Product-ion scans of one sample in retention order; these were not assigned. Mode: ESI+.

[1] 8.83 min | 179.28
55.07 (26) 67.12 (83) 79.13 (79) 81.15 (180) 91.14 (218) 93.16 (88) 95.18 (62) 105.17 (457) 107.19 (73) 109.17 (90) 119.20 (95) 123.20 (100) 133.23 (999) 143.23 (58) 151.26 (916) 161.26 (170) 179.28 (472)

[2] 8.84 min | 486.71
173.54 (452) 345.48 (386) 359.47 (352) 359.51 (506) 373.53 (397) 377.53 (355) 387.53 (474) 391.56 (513) 401.56 (341) 405.56 (468) 419.55 (341) 419.59 (817) 433.62 (365) 433.65 (332) 437.58 (569) 437.61 (999) 451.64 (993) 451.68 (397) 469.67 (515) 470.68 (237)

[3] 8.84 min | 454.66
299.42 (318) 327.45 (369) 345.48 (472) 359.50 (671) 359.54 (341) 373.50 (333) 377.53 (480) 387.53 (480) 387.56 (404) 391.56 (375) 401.59 (344) 405.56 (999) 405.59 (491) 419.59 (807) 419.62 (838) 437.61 (987) 437.65 (568) 454.66 (421)

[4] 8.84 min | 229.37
81.15 (69) 91.14 (52) 93.16 (48) 105.17 (98) 107.19 (73) 109.21 (135) 119.20 (63) 123.24 (53) 133.23 (472) 137.23 (43) 151.26 (698) 161.26 (124) 179.28 (999) 183.32 (57) 197.31 (47) 211.34 (237)

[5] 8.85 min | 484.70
329.46 (345) 357.49 (427) 371.52 (371) 375.52 (412) 375.55 (370) 389.54 (606) 407.57 (501) 417.57 (734) 417.60 (519) 421.60 (358) 431.63 (473) 435.60 (999) 435.63 (465) 436.60 (345) 449.63 (780) 449.66 (877) 450.63 (362) 450.67 (189) 467.65 (736) 467.69 (383) 468.66 (275) 484.70 (242)

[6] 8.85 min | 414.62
259.39 (328) 273.42 (310) 287.41 (410) 301.44 (364) 305.44 (362) 319.47 (600) 333.46 (329) 337.46 (456) 337.50 (376) 347.49 (765) 351.53 (293) 365.48 (553) 365.52 (990) 379.55 (999) 397.54 (372) 397.58 (671) 414.71 (315)

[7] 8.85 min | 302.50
67.12 (65) 107.19 (59) 109.17 (64) 109.21 (61) 137.20 (122) 145.25 (59) 147.26 (293) 161.29 (84) 171.29 (258) 189.31 (481) 207.34 (999) 217.34 (195) 235.37 (277) 253.39 (558) 267.42 (72) 285.45 (229)

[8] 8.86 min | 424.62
287.41 (274) 297.41 (256) 301.44 (331) 315.44 (359) 329.46 (489) 329.50 (248) 347.49 (516) 357.49 (370) 361.52 (351) 375.52 (701) 389.55 (695) 389.58 (440) 393.54 (272) 407.57 (999) 407.61 (400) 424.62 (405) 424.70 (218)

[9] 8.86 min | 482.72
355.51 (406) 369.54 (366) 373.50 (379) 387.53 (383) 387.56 (530) 405.56 (353) 405.59 (402) 415.55 (370) 415.59 (625) 429.62 (433) 429.65 (246) 433.58 (671) 433.62 (607) 447.61 (512) 447.64 (999) 447.68 (409) 448.65 (349) 465.64 (667) 465.67 (868) 465.71 (188) 466.68 (253) 482.68 (271) 482.72 (383)

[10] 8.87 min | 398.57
127.20 (640) 143.25 (581) 243.34 (487) 261.37 (516) 289.39 (578) 303.42 (629) 303.46 (552) 321.45 (804) 321.49 (489) 331.48 (661) 349.47 (999) 349.51 (734) 363.50 (648) 363.54 (966) 381.53 (859) 381.57 (870)

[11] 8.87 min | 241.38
55.07 (184) 83.13 (448) 93.16 (406) 99.14 (551) 109.17 (367) 111.15 (993) 111.19 (506) 121.22 (408) 123.20 (370) 135.25 (430) 141.23 (432) 153.28 (857) 163.27 (804) 181.30 (999) 191.30 (719) 209.32 (357) 227.35 (433)

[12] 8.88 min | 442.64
287.41 (327) 305.44 (264) 315.43 (367) 329.46 (314) 333.46 (466) 347.49 (483) 361.49 (322) 365.52 (519) 375.52 (605) 375.55 (331) 379.55 (415) 393.54 (999) 393.58 (260) 407.57 (951) 407.61 (482) 425.60 (827) 442.73 (510)

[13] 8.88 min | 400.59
245.36 (398) 259.39 (333) 263.39 (339) 273.38 (526) 277.42 (344) 291.41 (511) 305.44 (613) 319.43 (425) 319.47 (317) 323.47 (508) 333.46 (529) 333.50 (338) 337.50 (427) 351.49 (999) 365.52 (893) 383.55 (695) 400.68 (204)

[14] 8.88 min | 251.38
55.07 (90) 81.15 (237) 95.14 (253) 107.16 (301) 111.15 (349) 115.15 (79) 131.22 (212) 135.18 (338) 145.25 (199) 149.24 (489) 163.27 (246) 173.27 (384) 177.27 (970) 191.30 (999) 201.29 (200) 209.32 (312) 219.32 (949) 223.35 (246) 251.38 (507)

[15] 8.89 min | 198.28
56.11 (59) 57.02 (5) 58.12 (18) 68.09 (21) 74.08 (36) 75.01 (6) 81.13 (11) 83.14 (160) 87.11 (12) 91.12 (150) 108.16 (107) 114.15 (16) 116.08 (14) 116.14 (30) 125.21 (50) 146.84 (5) 146.85 (4) 150.23 (38) 156.19 (16) 156.21 (48) 158.21 (4) 170.22 (12) 198.26 (8) 198.28 (999)

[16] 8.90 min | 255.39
83.14 (59) 84.15 (26) 91.12 (100) 108.16 (33) 109.17 (20) 125.21 (33) 198.28 (684) 199.28 (999) 200.27 (88) 255.40 (920)

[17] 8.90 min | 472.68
107.16 (410) 155.22 (207) 171.25 (737) 173.27 (230) 197.29 (720) 211.32 (534) 221.32 (250) 241.30 (204) 247.33 (999) 265.36 (244) 365.54 (235) 401.55 (194) 405.56 (245) 419.58 (534) 423.58 (297) 437.61 (348) 437.65 (128) 455.64 (216)

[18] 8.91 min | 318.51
95.14 (43) 115.15 (28) 163.27 (79) 173.27 (75) 177.27 (243) 191.30 (302) 195.29 (127) 205.33 (51) 209.32 (255) 219.32 (262) 223.35 (55) 237.35 (150) 251.38 (999) 252.38 (89) 269.41 (67) 283.43 (135) 318.59 (49)

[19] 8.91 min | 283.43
95.14 (227) 115.15 (105) 131.22 (178) 135.18 (69) 135.21 (208) 149.24 (385) 167.24 (198) 173.27 (204) 177.27 (946) 179.28 (190) 191.30 (626) 201.29 (164) 205.33 (179) 209.32 (462) 219.32 (491) 223.35 (519) 233.35 (169) 251.38 (999)

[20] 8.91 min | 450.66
270.55 (92) 288.58 (866) 327.48 (94) 341.48 (81) 355.51 (118) 369.54 (83) 373.53 (140) 383.53 (91) 387.56 (118) 397.60 (87) 401.56 (204) 415.59 (266) 415.62 (158) 419.59 (132) 433.62 (334) 433.65 (176) 450.63 (147) 450.66 (189) 450.69 (131) 450.79 (999)

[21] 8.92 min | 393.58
69.10 (742) 227.33 (340) 241.36 (356) 301.41 (279) 301.44 (313) 315.47 (493) 317.45 (282) 331.48 (295) 343.49 (367) 359.51 (425) 359.54 (427) 361.52 (335) 375.55 (374) 377.53 (646) 377.57 (562) 393.54 (999) 393.58 (830)

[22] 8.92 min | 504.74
109.17 (350) 119.20 (363) 123.20 (435) 165.25 (339) 167.24 (491) 173.55 (782) 181.27 (337) 189.28 (356) 201.29 (350) 219.32 (336) 359.50 (406) 437.58 (412) 437.62 (628) 438.58 (375) 441.67 (437) 455.61 (679) 456.61 (430) 469.68 (737) 473.65 (370) 487.68 (999) 487.72 (697) 488.68 (284) 504.69 (627) 504.72 (639) 504.76 (484) 504.80 (279) 504.83 (432)

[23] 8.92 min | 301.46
95.14 (135) 115.15 (90) 121.22 (131) 143.18 (46) 173.27 (138) 177.27 (368) 189.31 (203) 191.30 (399) 195.29 (143) 207.34 (253) 209.32 (312) 217.34 (370) 219.32 (323) 235.37 (849) 237.35 (132) 251.38 (659) 253.39 (999) 261.37 (302)

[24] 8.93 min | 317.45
115.15 (46) 135.21 (70) 149.24 (71) 163.27 (87) 173.27 (118) 177.27 (275) 191.30 (308) 195.29 (112) 209.32 (257) 219.32 (276) 237.35 (126) 251.38 (999) 257.37 (88) 269.41 (82) 283.43 (140) 317.45 (111) 317.49 (154)

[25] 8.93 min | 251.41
55.07 (111) 59.11 (356) 61.07 (148) 95.14 (235) 107.16 (242) 111.15 (271) 115.15 (72) 135.18 (276) 135.21 (237) 145.24 (235) 149.24 (473) 163.27 (251) 173.27 (400) 177.27 (901) 191.30 (999) 209.32 (252) 219.32 (833) 223.35 (239) 251.38 (478) 251.39 (191)

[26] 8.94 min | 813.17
95.52 (46) 96.84 (53) 98.12 (46) 109.17 (74) 112.56 (53) 119.20 (56) 135.28 (69) 153.65 (66) 159.32 (74) 171.94 (85) 173.54 (999) 177.63 (80) 190.66 (95) 195.68 (77) 202.78 (77) 203.31 (84) 218.95 (90) 285.43 (89) 302.59 (101) 433.54 (97) 439.75 (87) 719.83 (97) 721.94 (86) 778.06 (116) 813.14 (100) 813.23 (126)

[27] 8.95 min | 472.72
107.16 (572) 171.25 (907) 197.29 (859) 211.32 (646) 247.33 (942) 317.45 (453) 345.48 (576) 363.50 (509) 377.53 (652) 395.56 (540) 405.56 (768) 419.58 (550) 423.58 (999) 424.59 (419) 437.61 (933) 437.65 (602) 455.64 (464) 472.77 (282)

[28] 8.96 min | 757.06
101.75 (279) 107.13 (263) 123.20 (272) 137.20 (307) 146.83 (321) 146.84 (529) 146.85 (418) 146.86 (281) 153.21 (355) 166.15 (303) 169.25 (368) 173.54 (677) 187.30 (350) 213.30 (339) 215.43 (345) 234.66 (350) 370.23 (354) 373.53 (384) 453.24 (373) 507.65 (367) 522.64 (461) 562.15 (447) 607.89 (403) 621.37 (411) 689.92 (574) 698.14 (808) 757.05 (999) 757.19 (508)

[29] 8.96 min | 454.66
299.42 (396) 327.45 (333) 331.48 (347) 345.48 (405) 359.51 (622) 373.50 (331) 377.53 (521) 387.53 (510) 387.56 (385) 391.56 (351) 401.59 (347) 405.56 (875) 405.59 (516) 419.59 (730) 419.62 (836) 437.61 (999) 437.65 (646) 454.66 (415) 454.69 (224)

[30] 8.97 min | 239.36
57.09 (117) 59.11 (815) 95.14 (120) 95.18 (121) 105.14 (999) 109.14 (54) 109.17 (139) 119.20 (120) 123.17 (91) 133.23 (121) 146.85 (38) 161.26 (178) 163.24 (640) 163.27 (142) 179.28 (399) 207.31 (186) 221.34 (154) 221.37 (126) 239.36 (182) 239.40 (145)

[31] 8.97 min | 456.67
301.44 (430) 315.47 (313) 329.46 (395) 343.49 (383) 347.49 (378) 361.52 (556) 375.52 (409) 379.55 (389) 389.55 (723) 393.58 (315) 403.57 (342) 407.54 (341) 407.57 (949) 421.60 (999) 421.64 (381) 439.63 (789) 439.67 (186) 456.68 (247) 456.76 (191)

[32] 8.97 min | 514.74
127.16 (268) 173.54 (603) 377.53 (289) 387.53 (460) 401.59 (347) 415.55 (387) 419.59 (537) 429.62 (410) 433.58 (427) 433.62 (478) 437.61 (448) 447.61 (769) 447.64 (645) 448.61 (363) 461.67 (412) 465.60 (375) 465.64 (983) 465.67 (547) 466.64 (435) 479.67 (999) 479.70 (723) 480.67 (278) 480.71 (382) 497.66 (207) 497.70 (437) 497.73 (257) 498.70 (312) 514.86 (412)

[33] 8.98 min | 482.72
355.51 (371) 373.50 (361) 373.53 (349) 387.53 (371) 387.56 (446) 401.56 (342) 405.56 (380) 405.59 (374) 415.55 (372) 415.59 (650) 419.62 (363) 429.65 (263) 433.58 (629) 433.61 (684) 433.65 (188) 447.61 (456) 447.64 (948) 447.68 (426) 465.64 (523) 465.67 (999) 465.71 (222) 466.68 (271) 482.68 (244) 482.72 (279)

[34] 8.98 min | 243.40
71.12 (109) 81.15 (104) 91.14 (110) 95.14 (931) 99.14 (284) 105.17 (181) 107.19 (224) 133.23 (153) 147.26 (392) 151.26 (122) 165.29 (190) 175.29 (133) 179.32 (92) 193.31 (696) 211.34 (999) 225.37 (143)

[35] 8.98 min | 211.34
55.07 (28) 69.10 (23) 71.12 (125) 79.13 (110) 81.11 (47) 81.15 (161) 91.14 (158) 93.16 (113) 95.14 (999) 97.16 (220) 105.17 (166) 109.17 (118) 133.23 (217) 135.21 (134) 147.26 (122) 151.26 (266) 179.28 (171) 193.31 (216) 211.34 (374)

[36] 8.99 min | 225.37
79.13 (84) 81.15 (126) 85.04 (50) 91.14 (131) 93.16 (118) 95.14 (999) 97.16 (146) 105.17 (124) 109.17 (147) 118.10 (51) 119.20 (84) 133.23 (167) 135.21 (124) 144.14 (34) 147.26 (146) 151.26 (131) 162.13 (26) 162.17 (30) 175.29 (117) 193.31 (270) 225.37 (99)

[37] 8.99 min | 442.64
289.43 (351) 303.42 (320) 317.45 (417) 331.48 (337) 335.44 (311) 335.48 (412) 349.47 (340) 349.51 (550) 363.50 (397) 367.54 (407) 377.53 (837) 391.56 (358) 395.53 (519) 395.56 (999) 409.59 (863) 427.62 (559)

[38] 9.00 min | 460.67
173.54 (387) 273.38 (374) 301.41 (310) 305.44 (272) 315.43 (292) 319.43 (280) 333.46 (453) 351.49 (369) 361.49 (321) 365.52 (413) 375.52 (270) 379.51 (447) 393.54 (776) 411.57 (999) 419.58 (249) 425.60 (579) 460.66 (260) 460.69 (347) 460.76 (224)

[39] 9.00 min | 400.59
219.28 (483) 249.32 (999) 261.37 (414) 265.37 (505) 275.40 (565) 293.39 (592) 293.43 (559) 303.42 (507) 307.42 (531) 307.46 (590) 321.45 (416) 325.45 (627) 335.48 (984) 353.47 (631) 353.51 (984) 367.54 (648)

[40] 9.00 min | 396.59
229.37 (999) 230.37 (95) 241.36 (75) 259.39 (90) 273.42 (78) 287.41 (99) 301.44 (135) 305.44 (72) 319.47 (141) 329.47 (92) 333.50 (98) 347.49 (193) 361.52 (172) 365.52 (69) 378.65 (101) 379.55 (240) 396.60 (88) 396.68 (174)

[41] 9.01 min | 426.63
301.41 (469) 301.44 (385) 315.47 (410) 319.43 (460) 333.46 (620) 333.50 (434) 351.49 (540) 361.49 (529) 361.52 (628) 365.52 (529) 379.51 (999) 379.55 (790) 393.54 (584) 393.58 (973) 411.57 (754) 411.61 (697)

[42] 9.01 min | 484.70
329.46 (369) 357.49 (373) 371.52 (341) 375.52 (457) 389.55 (532) 389.58 (353) 403.54 (348) 407.57 (437) 417.57 (601) 417.60 (565) 421.60 (364) 431.63 (345) 435.60 (999) 435.63 (478) 449.63 (838) 449.66 (754) 450.63 (317) 467.65 (672) 467.69 (480) 468.66 (231)

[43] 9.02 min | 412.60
73.14 (474) 145.23 (627) 257.37 (372) 285.39 (342) 289.43 (396) 303.42 (513) 317.45 (618) 335.48 (540) 345.48 (572) 349.51 (421) 363.50 (999) 363.54 (355) 377.53 (738) 377.57 (411) 395.56 (913) 395.60 (345) 412.69 (267)

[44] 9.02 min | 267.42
93.16 (270) 95.14 (352) 95.18 (173) 97.16 (359) 123.20 (196) 133.23 (235) 135.25 (162) 151.26 (181) 189.31 (368) 193.31 (271) 207.31 (188) 207.34 (996) 217.34 (493) 235.37 (999) 249.40 (290) 267.42 (880)

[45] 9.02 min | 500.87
115.19 (120) 117.21 (999) 173.54 (105) 175.31 (531) 233.41 (294) 291.51 (89) 373.50 (88) 373.53 (93) 405.56 (99) 405.59 (124) 415.59 (89) 433.62 (199) 447.64 (115) 447.68 (46) 451.61 (165) 451.64 (187) 465.64 (98) 465.67 (223) 466.68 (57) 482.79 (46) 483.67 (102) 483.70 (129) 483.83 (442) 484.67 (44) 484.84 (176) 500.81 (72) 500.88 (98)

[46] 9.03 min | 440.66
313.45 (423) 331.45 (396) 331.48 (361) 345.48 (330) 345.51 (581) 349.51 (324) 363.50 (380) 373.53 (699) 377.53 (359) 377.57 (387) 391.53 (602) 391.56 (884) 405.56 (503) 405.59 (999) 423.58 (624) 423.62 (912) 440.67 (364)

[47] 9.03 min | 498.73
329.46 (311) 343.49 (367) 371.52 (340) 385.55 (359) 389.55 (357) 403.57 (546) 421.60 (287) 431.60 (666) 431.63 (469) 432.60 (314) 435.63 (297) 445.63 (286) 445.66 (345) 449.59 (358) 449.63 (912) 449.66 (264) 450.63 (321) 463.62 (353) 463.66 (999) 463.69 (556) 464.66 (401) 481.68 (594) 481.72 (231) 481.78 (442) 482.69 (301) 498.73 (229) 498.81 (185)

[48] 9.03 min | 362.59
88.13 (177) 91.14 (178) 123.17 (95) 129.20 (220) 155.22 (104) 173.25 (205) 174.26 (482) 175.25 (242) 192.29 (702) 210.32 (561) 285.43 (173) 303.46 (127) 313.44 (104) 331.48 (123) 345.51 (199) 362.52 (111) 362.59 (999)

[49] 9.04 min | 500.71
115.19 (109) 117.21 (999) 173.55 (76) 175.31 (562) 233.41 (243) 291.51 (97) 309.53 (73) 373.53 (99) 405.56 (81) 405.59 (86) 419.59 (83) 433.58 (119) 433.62 (159) 451.61 (152) 451.64 (115) 465.64 (99) 465.67 (193) 465.71 (41) 466.68 (51) 482.79 (51) 483.67 (83) 483.70 (85) 483.83 (517) 484.84 (58) 500.82 (135) 500.88 (82)

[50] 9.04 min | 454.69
299.42 (122) 327.45 (110) 345.48 (134) 359.51 (180) 359.54 (155) 363.50 (114) 377.53 (184) 387.53 (136) 387.56 (167) 391.56 (109) 401.59 (133) 405.56 (260) 405.59 (163) 419.59 (197) 419.62 (290) 437.61 (230) 437.65 (217) 454.66 (65) 454.69 (74) 454.75 (999)

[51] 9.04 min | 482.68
173.54 (355) 355.51 (346) 373.50 (286) 373.53 (320) 387.56 (439) 397.56 (290) 405.56 (319) 405.59 (327) 415.55 (268) 415.59 (571) 429.62 (364) 429.65 (135) 433.58 (454) 433.62 (696) 447.61 (388) 447.64 (999) 447.68 (347) 465.64 (473) 465.67 (850) 465.71 (218) 466.68 (195) 482.72 (399)

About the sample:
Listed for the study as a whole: Synechococcus, environmental samples
Mass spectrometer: Orbitrap ID-X
Study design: Interlaboratory comparison of LC-MS analysis of marine dissolved organic matter and algal extracts. Samples include algal extracts (A), a mixture (M), and dilutions/mixtures thereof, with blanks and QC mixes measured in triplicate in positive mode.
Sample: extract: PPL solid-phase extraction; method: Orbitrap ID-X, positive mode, MS2; material: marine dissolved organic matter
Study: DOM Interlab-LCMS 2021 - lab13
